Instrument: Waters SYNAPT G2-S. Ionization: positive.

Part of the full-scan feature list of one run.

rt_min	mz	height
6.32	1040.396	1.4e4
6.32	1037.078	1.4e4
6.34	1100.544	2.0e4
6.34	1101.603	1.7e4
6.34	1098.131	1.5e4
6.34	1100.718	1.4e4
6.34	1100.605	1.1e4
6.34	1101.360	1.0e4
6.39	1097.717	1.7e4
6.39	1112.190	1.1e4
6.40	1169.263	1.2e4
6.40	1181.896	1.0e4
6.42	1100.788	2.2e4
6.42	1101.494	1.8e4
6.42	1097.593	1.6e4
6.42	1112.309	1.5e4
6.42	1097.483	1.3e4
6.42	1100.955	1.2e4
6.44	1101.609	1.3e4
6.46	1100.370	2.7e4
6.46	1100.540	2.1e4
6.46	1097.786	1.4e4
6.46	1097.353	1.3e4
6.50	1181.574	1.3e4
6.50	1181.963	9.9e3
6.52	269.081	1.3e4
6.54	1098.072	1.9e4
6.54	1100.837	1.9e4
6.54	1101.539	1.9e4
6.54	1112.257	1.5e4
6.54	1100.722	1.4e4
6.54	1100.665	1.1e4
6.54	1100.420	9.3e3
6.64	1169.266	1.4e4
6.64	1181.707	1.3e4
6.64	1169.693	9.7e3
6.66	1100.594	2.7e4
6.66	1112.256	1.5e4
6.67	1039.560	9.4e3
6.73	995.388	9.8e3
6.75	1170.444	1.6e4
6.75	1166.007	1.4e4
6.75	1170.200	1.1e4
6.75	1166.199	1.1e4
6.75	1170.507	1.1e4
6.98	240.233	1.1e4
7.25	230.248	1.6e4
7.26	346.168	5.3e4
7.39	453.168	1.3e4
7.56	337.105	1.4e4
7.63	354.285	1.4e4
7.71	304.300	2.8e4
7.73	258.280	1.5e4
7.85	520.340	1.7e4
7.91	478.293	1.5e4
7.95	520.340	1.4e5
7.95	542.321	1.1e4
8.02	332.331	7.7e4
8.11	365.136	1.1e4
8.13	332.332	3.4e5
8.15	402.358	1.8e4
8.17	421.232	2.4e4
8.18	496.340	2.5e5
8.18	335.126	1.8e4
8.18	518.323	1.4e4
8.18	489.210	1.3e4
8.18	351.099	1.1e4
8.18	505.183	9.9e3
8.22	284.331	3.2e4
8.29	326.378	3.0e4
8.30	522.355	3.0e4
8.34	482.361	4.4e4
8.38	360.363	2.3e4
8.50	360.363	8.3e4
8.54	430.389	1.3e4
8.75	524.371	4.2e4
8.75	512.416	9.7e3
8.77	468.389	1.1e4
8.84	269.100	1.1e4
9.98	413.266	2.0e4
9.98	393.297	1.7e4
9.98	429.240	1.6e4
10.13	550.628	5.0e4
10.70	509.323	3.2e4
10.70	493.349	1.4e4
10.70	327.253	1.1e4
11.66	537.355	6.3e4
11.66	521.381	2.3e4
11.66	516.425	1.9e4
11.66	355.284	1.1e4
12.33	522.597	9.9e3
13.10	214.918	3.0e4
13.15	1036.739	1.4e4
13.15	1097.722	1.3e4
13.15	1166.266	1.2e4
13.15	1166.203	1.2e4
13.15	1036.846	1.1e4
13.15	1100.659	1.1e4
13.15	1097.544	1.1e4
13.15	1166.329	1.0e4
13.15	1166.140	1.0e4
13.15	1100.482	9.6e3
13.15	1169.326	9.5e3
13.15	1169.201	9.4e3
13.17	984.694	5.4e4
13.17	982.216	3.7e4
13.17	985.018	3.5e4
13.17	982.274	3.5e4
13.17	984.838	3.3e4
13.17	984.964	3.3e4
13.17	984.902	3.1e4
13.17	982.435	2.7e4
13.17	982.328	2.1e4
13.17	1097.783	1.8e4
13.17	982.488	1.7e4
13.17	985.539	1.6e4
13.17	984.645	1.5e4
13.17	984.749	1.4e4
13.17	1101.425	1.3e4
13.17	1097.488	1.2e4
13.17	985.804	1.0e4
13.20	1036.620	4.8e4
13.20	1036.786	4.7e4
13.20	1039.454	4.2e4
13.20	1097.834	3.9e4
13.20	1101.482	3.3e4
13.20	1097.661	3.0e4
13.20	1097.599	2.9e4
13.20	1100.601	2.8e4
13.20	1101.661	2.7e4
13.20	1101.845	2.6e4
13.20	1036.707	2.6e4
13.20	1100.439	2.5e4
13.20	1039.231	2.5e4
13.20	1040.568	2.1e4
13.20	1036.953	2.1e4
13.20	1100.195	1.9e4
13.20	1100.245	1.7e4
13.20	1112.373	1.6e4
13.20	1040.290	1.5e4
13.20	1097.896	1.3e4
13.20	1112.436	1.3e4
13.20	1100.776	1.3e4
13.20	933.160	1.3e4
13.20	1099.711	1.0e4
13.20	1050.516	9.4e3
13.22	1036.907	3.1e4
13.22	1040.687	2.8e4
13.22	1098.072	2.4e4
13.22	1112.261	2.4e4
13.22	1097.948	2.3e4
13.22	1037.130	2.2e4
13.22	1100.370	2.0e4
13.22	1036.522	1.9e4
13.22	1039.180	1.8e4
13.22	1039.619	1.7e4
13.22	1100.835	1.2e4
13.22	1097.362	1.0e4
13.27	113.964	1.6e4
